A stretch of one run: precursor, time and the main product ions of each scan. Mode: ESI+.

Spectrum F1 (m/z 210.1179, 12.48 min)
[91.050 / 0.165 | 94.066 / 0.139 | 96.078 / 0.767 | 97.068 / 0.146 | 98.063 / 0.346 | 107.078 / 0.369 | 108.077 / 0.489 | 109.085 / 0.175 | 110.058 / 0.162 | 113.024 / 0.155 | 114.091 / 0.243 | 115.052 / 1.000 | 118.069 / 0.136 | 121.083 / 0.223 | 148.110 / 0.129 | 150.091 / 0.146 | 154.087 / 0.133 | 164.114 / 0.243]

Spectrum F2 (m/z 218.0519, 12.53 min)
[89.035 / 0.266 | 99.012 / 0.169 | 100.013 / 0.532 | 102.039 / 0.124 | 103.053 / 0.230 | 105.047 / 0.175 | 107.048 / 0.251 | 110.047 / 0.133 | 116.047 / 1.000 | 123.064 / 0.094 | 126.037 / 0.211 | 128.042 / 0.266 | 129.055 / 0.097 | 146.057 / 0.109 | 154.041 / 0.338 | 172.036 / 0.133 | 200.120 / 0.091 | 216.100 / 0.109]

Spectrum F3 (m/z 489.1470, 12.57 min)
[130.064 / 0.026 | 256.095 / 0.040 | 257.098 / 0.028 | 268.079 / 0.058 | 269.109 / 0.047 | 285.081 / 0.023 | 286.085 / 0.057 | 287.094 / 0.022 | 296.073 / 0.045 | 314.080 / 0.090 | 316.107 / 0.022 | 397.127 / 0.033 | 425.131 / 0.060 | 429.134 / 0.025 | 443.141 / 0.159 | 444.137 / 0.052 | 445.132 / 0.031 | 489.146 / 1.000]

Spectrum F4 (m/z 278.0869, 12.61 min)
[91.054 / 0.023 | 98.004 / 0.047 | 99.022 / 0.273 | 107.063 / 0.037 | 110.061 / 0.021 | 112.046 / 0.058 | 113.039 / 0.029 | 126.036 / 1.000 | 127.039 / 0.067 | 154.063 / 0.024 | 190.104 / 0.023 | 261.179 / 0.021 | 278.087 / 0.181]

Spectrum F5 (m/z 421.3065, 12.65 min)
[105.063 / 0.022 | 122.060 / 0.029 | 136.079 / 0.021 | 262.216 / 0.047 | 289.229 / 0.020 | 290.212 / 0.123 | 291.208 / 0.060 | 308.223 / 0.097 | 317.169 / 0.021 | 318.176 / 0.021 | 330.108 / 0.022 | 333.198 / 0.023 | 353.244 / 0.021 | 385.232 / 0.030 | 403.116 / 0.029 | 407.231 / 0.027 | 419.102 / 0.165 | 421.305 / 1.000]

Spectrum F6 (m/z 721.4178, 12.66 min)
[111.042 / 0.042 | 299.107 / 0.037 | 302.129 / 0.035 | 303.103 / 0.035 | 310.089 / 0.035 | 331.086 / 0.035 | 340.179 / 0.030 | 365.110 / 0.044 | 366.119 / 0.043 | 367.210 / 0.030 | 381.113 / 0.070 | 404.243 / 0.041 | 483.173 / 0.030 | 492.279 / 0.030 | 547.203 / 0.033 | 570.307 / 0.039 | 719.332 / 0.052 | 721.415 / 1.000]

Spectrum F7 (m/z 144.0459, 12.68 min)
[97.004 / 0.152 | 112.055 / 0.169 | 113.030 / 1.000 | 115.068 / 0.136 | 126.035 / 0.181]

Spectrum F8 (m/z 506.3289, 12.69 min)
[107.045 / 0.074 | 270.152 / 0.079 | 295.187 / 0.062 | 298.125 / 0.065 | 314.113 / 0.075 | 329.133 / 0.089 | 356.141 / 0.061 | 357.212 / 0.069 | 360.238 / 0.061 | 367.082 / 0.071 | 432.114 / 0.064 | 459.125 / 0.065 | 468.144 / 0.070 | 488.182 / 0.117 | 490.327 / 0.082 | 504.118 / 0.116 | 504.241 / 0.182 | 506.326 / 1.000]

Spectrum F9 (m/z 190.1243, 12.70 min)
[89.040 / 0.236 | 102.053 / 0.247 | 103.055 / 0.500 | 103.950 / 0.230 | 104.050 / 0.219 | 105.074 / 0.562 | 108.011 / 0.236 | 109.110 / 0.219 | 115.052 / 1.000 | 116.059 / 0.472 | 117.058 / 0.433 | 120.072 / 0.230 | 130.059 / 0.281 | 132.094 / 0.242 | 134.015 / 0.540 | 136.081 / 0.230 | 159.065 / 0.472 | 174.041 / 0.399]

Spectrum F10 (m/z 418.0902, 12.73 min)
[120.042 / 0.100 | 260.068 / 0.094 | 281.043 / 0.357 | 282.059 / 0.054 | 290.209 / 0.119 | 314.101 / 0.045 | 344.105 / 0.053 | 356.096 / 0.055 | 357.103 / 0.046 | 398.234 / 0.076 | 399.218 / 0.070 | 400.084 / 0.350 | 401.088 / 0.100 | 402.264 / 0.047 | 416.143 / 0.077 | 416.240 / 0.233 | 416.351 / 0.170 | 418.096 / 1.000]

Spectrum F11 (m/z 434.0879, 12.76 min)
[120.038 / 0.029 | 130.067 / 0.025 | 260.072 / 0.134 | 261.081 / 0.052 | 262.101 / 0.026 | 288.069 / 0.055 | 289.072 / 0.031 | 297.044 / 0.073 | 298.041 / 0.029 | 304.058 / 0.064 | 316.079 / 0.023 | 317.063 / 0.032 | 345.071 / 0.025 | 416.079 / 0.689 | 417.077 / 0.147 | 418.083 / 0.025 | 432.152 / 0.024 | 434.090 / 1.000]

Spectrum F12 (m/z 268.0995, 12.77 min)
[93.055 / 0.054 | 94.038 / 0.107 | 96.038 / 0.053 | 107.056 / 0.070 | 108.052 / 0.088 | 110.061 / 1.000 | 111.060 / 0.344 | 111.130 / 0.053 | 113.060 / 0.092 | 119.064 / 0.087 | 126.048 / 0.061 | 128.072 / 0.060 | 130.068 / 0.115 | 131.069 / 0.063 | 134.060 / 0.058 | 136.020 / 0.062 | 188.069 / 0.061 | 266.146 / 0.058]

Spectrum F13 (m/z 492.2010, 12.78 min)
[95.080 / 0.232 | 103.060 / 0.291 | 122.066 / 0.365 | 137.060 / 1.000 | 138.067 / 0.222 | 144.074 / 0.250 | 290.201 / 0.347 | 296.086 / 0.242 | 298.146 / 0.227 | 311.126 / 0.467 | 314.112 / 0.352 | 340.149 / 0.467 | 368.155 / 0.240 | 434.109 / 0.748 | 462.193 / 0.439 | 472.171 / 0.224 | 490.146 / 0.314 | 490.221 / 0.393]

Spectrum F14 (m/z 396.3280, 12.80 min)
[98.094 / 0.169 | 99.097 / 0.014 | 105.071 / 0.005 | 126.126 / 0.007 | 380.295 / 0.015 | 381.301 / 0.011 | 382.305 / 0.006 | 394.309 / 0.025 | 396.328 / 1.000]

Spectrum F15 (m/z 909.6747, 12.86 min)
[398.341 / 0.725 | 399.346 / 1.000 | 400.348 / 0.424 | 401.351 / 0.041]

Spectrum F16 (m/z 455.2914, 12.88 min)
[108.047 / 0.023 | 120.081 / 0.044 | 121.063 / 0.024 | 122.058 / 0.050 | 130.078 / 0.030 | 290.213 / 0.194 | 291.211 / 0.027 | 295.099 / 0.024 | 308.229 / 0.071 | 309.217 / 0.024 | 313.103 / 0.082 | 337.075 / 0.023 | 398.349 / 0.054 | 413.153 / 0.041 | 438.146 / 0.092 | 439.165 / 0.028 | 453.203 / 0.068 | 455.293 / 1.000]

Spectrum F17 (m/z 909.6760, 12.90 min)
[398.343 / 0.682 | 399.346 / 1.000 | 400.349 / 0.438 | 401.351 / 0.048]

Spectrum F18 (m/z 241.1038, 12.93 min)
[95.002 / 0.050 | 95.053 / 0.050 | 115.054 / 0.423 | 116.058 / 0.182 | 117.061 / 0.070 | 118.072 / 0.055 | 135.118 / 0.058 | 138.034 / 0.057 | 140.050 / 1.000 | 141.055 / 0.096 | 142.067 / 0.110 | 159.024 / 0.048 | 167.084 / 0.110 | 169.083 / 0.067 | 206.089 / 0.051 | 211.088 / 0.109 | 223.087 / 0.065 | 241.107 / 0.068]

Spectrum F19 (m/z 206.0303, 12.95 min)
[86.011 / 0.173 | 94.022 / 0.197 | 108.033 / 0.252 | 115.056 / 0.315 | 117.047 / 0.331 | 118.096 / 0.339 | 120.004 / 0.315 | 121.029 / 1.000 | 127.037 / 0.339 | 129.989 / 0.425 | 131.078 / 0.394 | 180.107 / 0.236]

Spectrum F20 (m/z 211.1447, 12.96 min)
[95.011 / 0.204 | 96.037 / 0.180 | 98.056 / 0.047 | 107.080 / 0.123 | 113.035 / 0.052 | 114.102 / 0.107 | 115.052 / 1.000 | 117.053 / 0.138 | 121.074 / 0.063 | 122.003 / 0.086 | 130.060 / 0.078 | 138.119 / 0.081]

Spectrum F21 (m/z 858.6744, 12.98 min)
[95.006 / 0.029 | 339.122 / 0.032 | 355.113 / 0.035 | 377.189 / 0.032 | 383.141 / 0.032 | 396.146 / 0.032 | 397.752 / 0.039 | 398.005 / 0.043 | 398.341 / 1.000 | 398.472 / 0.055 | 399.344 / 0.660 | 400.346 / 0.198 | 405.228 / 0.070 | 406.184 / 0.039 | 443.279 / 0.033 | 459.106 / 0.032 | 488.249 / 0.032 | 712.138 / 0.032]

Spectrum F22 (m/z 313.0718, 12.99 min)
[115.052 / 0.021 | 118.039 / 0.017 | 119.047 / 0.031 | 121.030 / 0.019 | 124.009 / 0.016 | 130.062 / 0.036 | 149.058 / 0.014 | 269.040 / 0.051 | 270.044 / 0.021 | 293.125 / 0.017 | 295.104 / 0.025 | 296.147 / 0.015 | 297.118 / 0.040 | 298.045 / 0.297 | 299.054 / 0.062 | 300.065 / 0.018 | 311.126 / 0.023 | 313.072 / 1.000]

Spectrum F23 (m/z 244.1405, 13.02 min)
[91.053 / 0.454 | 93.071 / 0.089 | 94.060 / 0.147 | 97.066 / 0.071 | 102.050 / 0.112 | 103.051 / 0.898 | 104.044 / 0.125 | 105.078 / 0.099 | 108.044 / 0.082 | 115.055 / 0.113 | 116.044 / 0.078 | 120.083 / 0.084 | 121.063 / 1.000 | 122.084 / 0.099 | 126.060 / 0.086 | 128.047 / 0.091 | 130.068 / 0.139 | 157.014 / 0.093]

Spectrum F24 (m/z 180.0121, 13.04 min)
[93.048 / 0.148 | 93.930 / 0.100 | 95.011 / 0.417 | 95.066 / 0.133 | 96.000 / 0.081 | 98.855 / 0.096 | 101.064 / 0.118 | 103.051 / 0.196 | 105.076 / 0.052 | 107.056 / 0.159 | 108.072 / 0.107 | 109.074 / 0.203 | 111.986 / 0.860 | 119.051 / 0.078 | 129.989 / 1.000 | 132.119 / 0.085 | 138.081 / 0.159 | 149.110 / 0.155]

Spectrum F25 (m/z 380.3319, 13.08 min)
[96.044 / 0.034 | 107.081 / 0.037 | 109.099 / 0.036 | 115.066 / 0.091 | 117.084 / 0.073 | 276.087 / 0.036 | 286.114 / 0.035 | 289.124 / 0.036 | 319.092 / 0.036 | 320.095 / 0.043 | 346.069 / 0.049 | 347.239 / 0.038 | 361.100 / 0.048 | 361.263 / 0.035 | 362.111 / 0.043 | 365.093 / 0.038 | 378.224 / 0.034 | 380.334 / 1.000]

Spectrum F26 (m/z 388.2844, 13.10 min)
[105.066 / 0.329 | 121.054 / 0.231 | 269.033 / 0.256 | 294.070 / 0.206 | 301.092 / 0.272 | 303.103 / 0.291 | 309.157 / 0.310 | 313.099 / 0.206 | 317.219 / 0.421 | 325.128 / 0.260 | 335.235 / 1.000 | 336.238 / 0.282 | 342.143 / 0.225 | 352.255 / 0.253 | 353.256 / 0.310 | 369.117 / 0.446 | 369.212 / 0.288 | 386.156 / 0.408]

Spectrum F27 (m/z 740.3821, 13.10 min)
[281.063 / 0.036 | 296.096 / 0.034 | 299.068 / 0.034 | 323.124 / 0.028 | 339.179 / 0.030 | 361.191 / 0.027 | 366.125 / 0.042 | 369.229 / 0.058 | 377.117 / 0.045 | 381.161 / 0.029 | 398.344 / 0.215 | 399.345 / 0.062 | 406.285 / 0.030 | 416.137 / 0.031 | 428.267 / 0.032 | 490.128 / 0.028 | 738.372 / 0.094 | 740.379 / 1.000]

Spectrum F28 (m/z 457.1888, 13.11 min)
[118.063 / 0.368 | 130.068 / 0.572 | 132.045 / 0.306 | 174.053 / 0.233 | 284.140 / 1.000 | 285.142 / 0.437 | 288.081 / 0.216 | 295.102 / 0.212 | 296.138 / 0.272 | 307.084 / 0.212 | 308.097 / 0.310 | 309.107 / 0.239 | 317.076 / 0.195 | 373.126 / 0.181 | 438.145 / 0.445 | 439.129 / 0.212 | 440.141 / 0.243 | 455.275 / 0.331]

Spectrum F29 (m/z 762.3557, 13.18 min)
[317.113 / 0.139 | 338.104 / 0.117 | 341.159 / 0.125 | 366.167 / 0.130 | 369.205 / 0.167 | 378.155 / 0.135 | 380.120 / 0.179 | 391.116 / 0.154 | 393.217 / 0.144 | 398.338 / 0.258 | 399.082 / 0.168 | 406.148 / 0.197 | 411.137 / 0.119 | 414.105 / 0.123 | 416.140 / 0.277 | 422.214 / 0.120 | 760.303 / 0.256 | 762.358 / 1.000]

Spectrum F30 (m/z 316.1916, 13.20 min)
[103.052 / 0.235 | 104.055 / 0.031 | 105.033 / 0.196 | 106.035 / 0.010 | 111.018 / 0.014 | 115.057 / 0.020 | 117.062 / 0.020 | 128.142 / 0.011 | 130.156 / 0.016 | 131.051 / 0.075 | 132.053 / 0.012 | 143.066 / 0.012 | 159.054 / 0.034 | 255.111 / 0.016 | 269.128 / 0.012 | 287.138 / 0.013 | 314.191 / 0.012 | 316.192 / 1.000]

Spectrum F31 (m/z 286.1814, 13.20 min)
[102.045 / 0.021 | 103.050 / 0.135 | 107.052 / 0.032 | 115.057 / 0.035 | 130.063 / 1.000 | 131.067 / 0.072 | 134.083 / 0.022 | 158.058 / 0.118 | 267.116 / 0.030 | 269.162 / 0.044 | 272.163 / 0.025 | 284.196 / 0.023 | 286.180 / 0.578]

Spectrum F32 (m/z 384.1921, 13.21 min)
[105.027 / 0.128 | 115.070 / 0.130 | 130.068 / 0.744 | 131.068 / 0.091 | 264.077 / 0.083 | 282.094 / 0.136 | 309.069 / 0.092 | 310.084 / 0.190 | 323.099 / 0.085 | 338.082 / 0.220 | 351.226 / 0.155 | 364.107 / 0.095 | 366.080 / 1.000 | 367.097 / 0.257 | 368.091 / 0.086 | 369.179 / 0.095 | 382.201 / 0.177 | 382.308 / 0.125]

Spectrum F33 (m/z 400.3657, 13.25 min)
[98.094 / 0.701 | 99.096 / 0.056 | 105.074 / 0.025 | 107.086 / 0.033 | 126.126 / 0.046 | 398.343 / 1.000]

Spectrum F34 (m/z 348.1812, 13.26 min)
[96.075 / 0.008 | 110.067 / 0.007 | 124.077 / 0.011 | 134.058 / 0.097 | 140.073 / 0.017 | 152.074 / 0.037 | 166.096 / 0.009 | 256.078 / 0.007 | 257.092 / 0.009 | 284.077 / 0.015 | 288.059 / 0.008 | 302.083 / 0.140 | 303.088 / 0.043 | 304.105 / 0.009 | 330.073 / 0.014 | 330.175 / 0.036 | 346.143 / 0.008 | 348.182 / 1.000]

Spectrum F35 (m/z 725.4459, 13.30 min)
[321.124 / 0.021 | 339.225 / 0.033 | 348.186 / 0.040 | 385.204 / 0.023 | 398.219 / 0.021 | 401.227 / 0.037 | 466.288 / 0.117 | 467.266 / 0.036 | 483.307 / 0.110 | 484.295 / 0.038 | 485.327 / 0.025 | 537.329 / 0.037 | 565.329 / 0.036 | 567.326 / 0.020 | 648.395 / 0.018 | 707.426 / 0.020 | 722.423 / 0.026 | 725.439 / 1.000]

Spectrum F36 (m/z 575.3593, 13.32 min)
[95.086 / 0.030 | 107.054 / 0.050 | 110.071 / 0.035 | 111.079 / 0.020 | 120.088 / 0.021 | 281.105 / 0.019 | 283.125 / 0.032 | 286.104 / 0.030 | 293.048 / 0.061 | 295.160 / 0.057 | 314.143 / 0.021 | 340.116 / 0.025 | 389.104 / 0.019 | 395.302 / 0.021 | 556.237 / 0.023 | 558.253 / 0.022 | 573.219 / 0.033 | 575.358 / 1.000]

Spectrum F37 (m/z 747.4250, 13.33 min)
[107.049 / 0.015 | 282.114 / 0.012 | 312.136 / 0.016 | 321.131 / 0.010 | 349.188 / 0.011 | 369.223 / 0.012 | 394.218 / 0.011 | 400.366 / 0.010 | 438.213 / 0.013 | 550.280 / 0.010 | 567.307 / 0.013 | 575.303 / 0.012 | 605.311 / 0.014 | 606.310 / 0.012 | 701.402 / 0.017 | 729.433 / 0.019 | 745.402 / 0.014 | 747.422 / 1.000]

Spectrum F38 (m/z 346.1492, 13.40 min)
[91.055 / 0.012 | 103.051 / 0.012 | 104.049 / 0.014 | 105.042 / 0.018 | 107.080 / 0.026 | 118.065 / 0.013 | 121.007 / 0.015 | 134.064 / 0.015 | 275.195 / 0.033 | 288.066 / 0.051 | 289.064 / 0.014 | 290.089 / 0.026 | 294.222 / 0.014 | 302.086 / 0.030 | 304.094 / 0.012 | 315.179 / 0.019 | 344.130 / 0.261 | 346.146 / 1.000]

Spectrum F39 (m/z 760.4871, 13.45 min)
[133.103 / 0.044 | 314.090 / 0.045 | 325.112 / 0.212 | 365.313 / 0.059 | 366.128 / 0.041 | 383.333 / 1.000 | 384.340 / 0.205 | 400.351 / 0.082 | 401.343 / 0.777 | 402.344 / 0.272 | 403.345 / 0.048 | 416.155 / 0.049 | 427.265 / 0.058 | 545.383 / 0.406 | 546.382 / 0.162 | 563.398 / 0.103 | 564.390 / 0.060 | 743.421 / 0.049]

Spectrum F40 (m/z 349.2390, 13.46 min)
[95.076 / 0.232 | 103.046 / 0.176 | 105.060 / 0.159 | 107.041 / 0.135 | 134.055 / 0.187 | 277.221 / 0.204 | 295.201 / 0.404 | 297.211 / 0.267 | 304.102 / 0.185 | 313.221 / 0.372 | 314.219 / 0.312 | 315.224 / 0.172 | 317.092 / 0.153 | 331.230 / 1.000 | 332.219 / 0.161 | 333.235 / 0.262 | 334.053 / 0.148 | 347.141 / 0.759]

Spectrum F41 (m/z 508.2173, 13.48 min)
[133.079 / 0.342 | 282.078 / 0.300 | 283.058 / 0.527 | 287.128 / 0.308 | 295.157 / 0.389 | 300.130 / 0.462 | 304.159 / 0.312 | 325.112 / 0.812 | 326.091 / 0.516 | 327.119 / 0.500 | 331.125 / 0.781 | 343.121 / 0.596 | 347.156 / 0.304 | 351.095 / 1.000 | 361.155 / 0.392 | 491.192 / 0.350 | 506.187 / 0.839 | 506.330 / 0.992]

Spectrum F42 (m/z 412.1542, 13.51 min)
[91.051 / 0.018 | 93.062 / 0.016 | 98.098 / 0.013 | 103.051 / 0.049 | 120.044 / 0.020 | 121.060 / 0.029 | 130.066 / 0.031 | 246.084 / 0.025 | 257.081 / 0.013 | 274.092 / 0.051 | 292.098 / 0.265 | 293.093 / 0.045 | 314.127 / 0.013 | 349.137 / 0.015 | 358.164 / 0.013 | 375.142 / 0.015 | 410.324 / 0.038 | 412.157 / 1.000]

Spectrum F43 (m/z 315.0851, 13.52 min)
[99.078 / 0.031 | 105.065 / 0.034 | 115.051 / 0.034 | 118.040 / 0.066 | 121.067 / 0.025 | 130.068 / 0.042 | 268.090 / 0.036 | 270.070 / 0.026 | 281.042 / 0.078 | 281.173 / 0.054 | 282.048 / 0.122 | 283.060 / 0.063 | 285.037 / 0.122 | 298.060 / 0.078 | 300.062 / 0.127 | 301.079 / 0.039 | 313.076 / 0.245 | 315.089 / 1.000]

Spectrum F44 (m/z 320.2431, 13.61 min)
[91.051 / 0.278 | 95.082 / 0.139 | 105.071 / 0.197 | 107.084 / 0.367 | 119.083 / 0.147 | 121.089 / 0.089 | 125.059 / 0.088 | 130.068 / 0.130 | 133.099 / 0.070 | 249.197 / 0.070 | 259.120 / 0.202 | 267.195 / 0.649 | 268.199 / 0.182 | 274.102 / 0.105 | 285.208 / 1.000 | 286.215 / 0.241 | 302.209 / 0.064 | 318.138 / 0.200]

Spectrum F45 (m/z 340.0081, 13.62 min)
[105.058 / 0.031 | 109.005 / 0.025 | 122.002 / 0.050 | 271.176 / 0.025 | 275.111 / 0.031 | 279.044 / 0.095 | 280.041 / 0.030 | 289.171 / 0.027 | 292.093 / 0.058 | 297.135 / 0.038 | 312.017 / 0.193 | 313.015 / 0.040 | 321.112 / 0.031 | 322.148 / 0.034 | 322.268 / 0.030 | 323.134 / 0.026 | 338.130 / 0.031 | 340.011 / 1.000]

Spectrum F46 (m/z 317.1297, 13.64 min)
[103.052 / 0.112 | 120.075 / 0.026 | 130.064 / 0.248 | 131.068 / 0.038 | 142.063 / 0.016 | 143.073 / 0.032 | 258.118 / 0.033 | 259.124 / 0.046 | 267.194 / 0.025 | 271.134 / 0.035 | 273.134 / 0.017 | 282.042 / 0.019 | 285.207 / 0.021 | 289.152 / 0.019 | 298.125 / 0.017 | 300.154 / 0.018 | 315.121 / 0.026 | 317.131 / 1.000]

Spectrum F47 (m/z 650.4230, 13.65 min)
[88.016 / 0.025 | 107.100 / 0.027 | 285.207 / 0.061 | 303.181 / 0.026 | 325.199 / 0.616 | 326.080 / 0.030 | 326.199 / 0.064 | 347.171 / 0.072 | 348.164 / 0.041 | 349.193 / 0.131 | 351.211 / 0.165 | 352.139 / 0.032 | 414.345 / 0.041 | 427.164 / 0.026 | 574.107 / 0.028 | 630.188 / 0.027 | 648.290 / 0.040 | 650.422 / 1.000]

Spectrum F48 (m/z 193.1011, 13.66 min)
[98.061 / 0.436 | 103.042 / 0.846 | 104.050 / 0.603 | 105.080 / 0.513 | 106.076 / 0.436 | 107.053 / 0.295 | 108.051 / 0.987 | 109.015 / 0.231 | 109.084 / 0.949 | 115.043 / 0.590 | 117.063 / 1.000 | 118.057 / 0.539 | 121.065 / 0.474 | 123.057 / 0.423 | 130.072 / 0.513 | 137.066 / 0.346 | 139.046 / 0.397 | 174.038 / 0.667]

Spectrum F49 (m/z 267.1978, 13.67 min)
[92.054 / 0.210 | 95.047 / 0.411 | 103.052 / 0.397 | 104.058 / 0.233 | 105.069 / 0.219 | 107.064 / 0.237 | 108.074 / 0.201 | 115.048 / 0.192 | 120.089 / 0.183 | 122.000 / 0.183 | 123.042 / 0.379 | 129.041 / 0.251 | 130.062 / 1.000 | 135.022 / 0.192 | 140.052 / 0.183 | 187.033 / 0.205 | 259.152 / 0.219 | 265.090 / 0.320]

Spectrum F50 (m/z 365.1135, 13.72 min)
[105.035 / 0.049 | 128.048 / 0.034 | 256.098 / 0.026 | 259.090 / 0.048 | 272.084 / 0.020 | 273.104 / 0.337 | 274.092 / 0.218 | 275.104 / 0.040 | 291.114 / 0.042 | 301.099 / 0.061 | 302.084 / 0.441 | 303.083 / 0.131 | 319.108 / 1.000 | 320.112 / 0.198 | 321.119 / 0.032 | 347.096 / 0.054 | 348.096 / 0.039]

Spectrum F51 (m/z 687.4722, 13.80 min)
[100.041 / 0.078 | 102.089 / 0.227 | 109.098 / 0.062 | 285.207 / 0.059 | 325.189 / 0.100 | 327.227 / 0.241 | 328.231 / 0.055 | 361.246 / 1.000 | 362.246 / 0.249 | 363.257 / 0.036 | 365.114 / 0.067 | 401.241 / 0.112 | 443.262 / 0.038 | 445.340 / 0.056 | 527.346 / 0.960 | 528.347 / 0.355 | 529.352 / 0.084 | 687.466 / 0.472]

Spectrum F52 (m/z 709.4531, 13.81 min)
[108.048 / 0.031 | 265.117 / 0.033 | 285.093 / 0.075 | 322.162 / 0.034 | 325.203 / 0.057 | 326.196 / 0.044 | 349.105 / 0.051 | 365.213 / 0.102 | 366.223 / 0.031 | 367.209 / 0.054 | 371.261 / 0.037 | 382.172 / 0.040 | 393.218 / 0.034 | 398.338 / 0.053 | 411.228 / 0.032 | 565.324 / 0.038 | 707.212 / 0.032 | 709.447 / 1.000]

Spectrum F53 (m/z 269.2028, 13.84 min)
[93.053 / 0.233 | 94.057 / 0.026 | 98.093 / 0.027 | 106.053 / 0.054 | 107.062 / 1.000 | 108.068 / 0.192 | 115.052 / 0.028 | 118.055 / 0.059 | 119.055 / 0.027 | 157.086 / 0.022 | 166.064 / 0.027 | 167.078 / 0.030 | 183.094 / 0.043 | 184.102 / 0.162 | 185.104 / 0.036 | 267.177 / 0.024 | 269.204 / 0.370]

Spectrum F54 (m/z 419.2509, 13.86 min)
[118.029 / 0.028 | 285.095 / 0.027 | 287.211 / 1.000 | 288.216 / 0.275 | 300.073 / 0.024 | 301.131 / 0.025 | 302.110 / 0.074 | 303.151 / 0.043 | 316.116 / 0.025 | 318.148 / 0.024 | 319.180 / 0.027 | 326.086 / 0.025 | 329.109 / 0.033 | 367.230 / 0.028 | 384.179 / 0.028 | 403.232 / 0.038 | 404.125 / 0.051 | 417.240 / 0.165]

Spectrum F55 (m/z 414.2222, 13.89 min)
[98.093 / 0.007 | 112.109 / 0.012 | 118.063 / 0.009 | 125.105 / 0.032 | 126.106 / 0.005 | 130.066 / 0.020 | 162.042 / 0.006 | 273.161 / 0.019 | 274.166 / 0.006 | 301.128 / 0.008 | 302.142 / 0.013 | 317.170 / 0.013 | 332.144 / 0.007 | 412.356 / 0.101 | 414.222 / 1.000]

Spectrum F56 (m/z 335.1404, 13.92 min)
[91.049 / 0.048 | 101.002 / 0.029 | 103.052 / 0.032 | 105.070 / 0.055 | 115.055 / 0.073 | 117.058 / 0.269 | 118.063 / 1.000 | 119.067 / 0.122 | 130.066 / 0.270 | 131.072 / 0.113 | 132.083 / 0.222 | 144.083 / 0.308 | 145.093 / 0.025 | 160.075 / 0.139 | 172.074 / 0.043 | 257.104 / 0.028 | 271.124 / 0.033 | 317.130 / 0.031]

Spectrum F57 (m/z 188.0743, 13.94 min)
[91.052 / 0.037 | 102.040 / 0.100 | 103.051 / 0.049 | 104.048 / 0.096 | 105.026 / 0.048 | 114.982 / 0.033 | 115.055 / 1.000 | 116.066 / 0.090 | 117.057 / 0.116 | 128.051 / 0.044 | 130.063 / 0.052 | 133.089 / 0.047 | 142.066 / 0.124 | 144.073 / 0.044 | 171.059 / 0.038]

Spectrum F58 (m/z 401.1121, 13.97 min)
[98.091 / 0.061 | 130.063 / 0.020 | 322.099 / 0.054 | 366.091 / 0.020 | 384.103 / 0.036 | 398.345 / 0.119 | 399.343 / 1.000 | 401.113 / 0.078]

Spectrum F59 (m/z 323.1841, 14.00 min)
[88.019 / 0.022 | 91.052 / 0.015 | 95.077 / 0.019 | 108.081 / 0.018 | 109.032 / 0.015 | 130.068 / 0.022 | 245.041 / 0.015 | 265.127 / 0.016 | 268.204 / 0.035 | 277.055 / 0.030 | 279.104 / 0.024 | 281.093 / 0.018 | 305.067 / 0.023 | 305.174 / 0.027 | 307.183 / 0.024 | 321.082 / 0.028 | 321.229 / 0.017 | 323.184 / 1.000]

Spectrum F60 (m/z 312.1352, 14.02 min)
[103.056 / 0.053 | 107.075 / 0.062 | 132.103 / 0.051 | 140.050 / 0.203 | 143.074 / 0.060 | 167.057 / 0.134 | 185.072 / 0.126 | 241.087 / 0.052 | 265.165 / 0.059 | 266.131 / 1.000 | 267.129 / 0.075 | 275.194 / 0.084 | 278.220 / 0.054 | 294.100 / 0.095 | 297.117 / 0.087 | 297.226 / 0.073 | 310.154 / 0.133 | 312.138 / 0.663]

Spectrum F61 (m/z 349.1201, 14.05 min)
[130.060 / 0.025 | 255.089 / 0.078 | 256.100 / 0.251 | 257.109 / 0.340 | 258.106 / 0.071 | 285.103 / 0.132 | 286.100 / 0.022 | 303.113 / 1.000 | 304.113 / 0.212 | 305.112 / 0.033 | 331.108 / 0.054 | 349.120 / 0.095]

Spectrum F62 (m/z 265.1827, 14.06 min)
[91.046 / 0.294 | 94.064 / 0.116 | 98.996 / 0.126 | 103.053 / 1.000 | 104.044 / 0.084 | 106.063 / 0.227 | 107.051 / 0.081 | 108.047 / 0.161 | 109.079 / 0.106 | 110.093 / 0.119 | 117.061 / 0.106 | 121.061 / 0.313 | 123.118 / 0.099 | 130.067 / 0.119 | 131.051 / 0.277 | 167.071 / 0.077 | 251.110 / 0.133 | 263.097 / 0.116]

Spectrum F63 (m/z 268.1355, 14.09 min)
[91.049 / 0.088 | 102.045 / 0.086 | 103.053 / 1.000 | 104.058 / 0.057 | 121.063 / 0.317 | 122.065 / 0.038 | 131.048 / 0.401 | 132.054 / 0.021 | 254.105 / 0.055 | 268.132 / 0.037]

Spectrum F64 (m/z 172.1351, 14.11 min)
[94.027 / 0.117 | 99.020 / 0.342 | 112.019 / 1.000 | 113.041 / 0.504 | 117.117 / 0.432 | 130.031 / 0.441 | 130.151 / 0.333]

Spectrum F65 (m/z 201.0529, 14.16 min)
[89.031 / 0.085 | 102.044 / 0.263 | 103.051 / 0.887 | 104.059 / 0.068 | 105.049 / 0.078 | 114.044 / 0.076 | 115.053 / 0.855 | 116.051 / 0.295 | 117.051 / 0.067 | 128.054 / 0.168 | 129.053 / 0.185 | 130.064 / 1.000 | 131.069 / 0.078 | 140.046 / 0.184 | 141.058 / 0.061 | 142.061 / 0.057 | 155.065 / 0.083 | 156.076 / 0.043]

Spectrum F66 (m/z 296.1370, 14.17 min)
[94.065 / 0.052 | 102.041 / 0.070 | 103.051 / 0.213 | 109.078 / 0.099 | 111.058 / 0.066 | 117.052 / 0.070 | 119.072 / 0.050 | 121.073 / 0.738 | 122.074 / 0.076 | 130.063 / 1.000 | 131.062 / 0.157 | 139.085 / 0.138 | 264.098 / 0.048 | 277.219 / 0.056 | 279.070 / 0.082 | 280.054 / 0.109 | 281.049 / 0.061 | 294.089 / 0.148]

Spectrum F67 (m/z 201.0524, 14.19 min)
[89.033 / 0.079 | 102.047 / 0.267 | 103.052 / 0.727 | 104.059 / 0.080 | 113.037 / 0.056 | 114.048 / 0.051 | 115.054 / 0.907 | 116.060 / 0.118 | 117.052 / 0.104 | 118.056 / 0.044 | 128.052 / 0.122 | 129.056 / 0.248 | 130.067 / 1.000 | 131.073 / 0.106 | 140.053 / 0.109 | 141.058 / 0.126 | 155.064 / 0.114 | 201.053 / 0.096]

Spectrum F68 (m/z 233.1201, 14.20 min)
[92.047 / 0.070 | 109.010 / 1.000 | 110.016 / 0.076 | 111.008 / 0.040 | 118.052 / 0.109 | 120.043 / 0.259 | 124.021 / 0.372 | 130.064 / 0.027 | 151.035 / 0.515 | 152.038 / 0.045 | 153.032 / 0.027]

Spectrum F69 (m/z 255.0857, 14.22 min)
[103.052 / 0.046 | 113.039 / 0.087 | 117.057 / 0.102 | 127.053 / 0.197 | 128.051 / 0.446 | 129.053 / 0.105 | 130.067 / 0.092 | 140.051 / 0.166 | 141.058 / 0.053 | 145.064 / 0.091 | 146.060 / 0.170 | 153.058 / 0.047 | 154.066 / 1.000 | 155.064 / 0.464 | 156.060 / 0.059 | 164.051 / 0.041 | 181.077 / 0.157 | 227.083 / 0.125]

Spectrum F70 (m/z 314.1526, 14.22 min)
[91.051 / 0.029 | 93.064 / 0.037 | 105.082 / 0.050 | 107.057 / 0.053 | 117.058 / 0.034 | 130.067 / 0.107 | 132.073 / 0.048 | 134.041 / 0.029 | 276.210 / 0.043 | 278.209 / 0.041 | 284.152 / 0.054 | 285.142 / 0.044 | 286.164 / 0.097 | 295.062 / 0.044 | 296.120 / 0.041 | 297.214 / 0.041 | 312.123 / 0.045 | 314.148 / 1.000]

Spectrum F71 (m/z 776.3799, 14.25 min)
[305.060 / 0.018 | 306.059 / 0.013 | 306.173 / 0.012 | 320.054 / 0.012 | 321.052 / 0.014 | 334.071 / 0.012 | 334.214 / 0.021 | 335.216 / 0.012 | 345.211 / 0.023 | 347.230 / 0.021 | 381.128 / 0.010 | 406.143 / 0.017 | 417.146 / 0.027 | 418.142 / 0.011 | 419.171 / 0.021 | 435.152 / 0.021 | 634.276 / 0.015 | 776.376 / 1.000]

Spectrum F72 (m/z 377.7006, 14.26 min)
[100.063 / 0.102 | 102.089 / 0.154 | 275.066 / 0.216 | 276.083 / 0.126 | 285.054 / 0.389 | 287.071 / 0.182 | 289.090 / 0.139 | 298.094 / 0.108 | 299.100 / 0.100 | 313.054 / 0.099 | 315.067 / 0.451 | 318.077 / 0.195 | 331.056 / 0.395 | 333.098 / 0.110 | 359.057 / 1.000 | 360.068 / 0.118 | 360.138 / 0.100 | 376.191 / 0.288]

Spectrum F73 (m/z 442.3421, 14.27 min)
[117.088 / 0.624 | 267.121 / 0.122 | 282.090 / 0.167 | 283.094 / 0.129 | 324.138 / 0.145 | 326.094 / 0.118 | 339.120 / 0.168 | 341.079 / 0.127 | 367.270 / 0.235 | 369.227 / 0.118 | 387.256 / 0.231 | 396.121 / 0.201 | 397.131 / 0.201 | 410.172 / 0.204 | 423.144 / 0.160 | 425.307 / 1.000 | 426.303 / 0.183 | 440.236 / 0.163]

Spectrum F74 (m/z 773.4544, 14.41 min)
[174.055 / 0.071 | 319.246 / 0.068 | 337.254 / 0.210 | 349.118 / 0.379 | 350.125 / 0.106 | 354.279 / 0.316 | 355.280 / 0.152 | 366.146 / 0.263 | 367.206 / 0.573 | 368.209 / 0.142 | 369.221 / 0.079 | 372.290 / 0.179 | 373.295 / 0.067 | 390.298 / 0.126 | 408.310 / 1.000 | 409.312 / 0.331 | 581.361 / 0.335 | 582.365 / 0.188]

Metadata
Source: Bacteria (unidentified marine isolate)
MS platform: micrOTOF-Q II
Medium: A1 liquid medium
Method: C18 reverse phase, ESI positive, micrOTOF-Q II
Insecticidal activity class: C
Material: bacterial culture extract
Setting: cnidarian-associated
Extract: ethyl acetate
Study: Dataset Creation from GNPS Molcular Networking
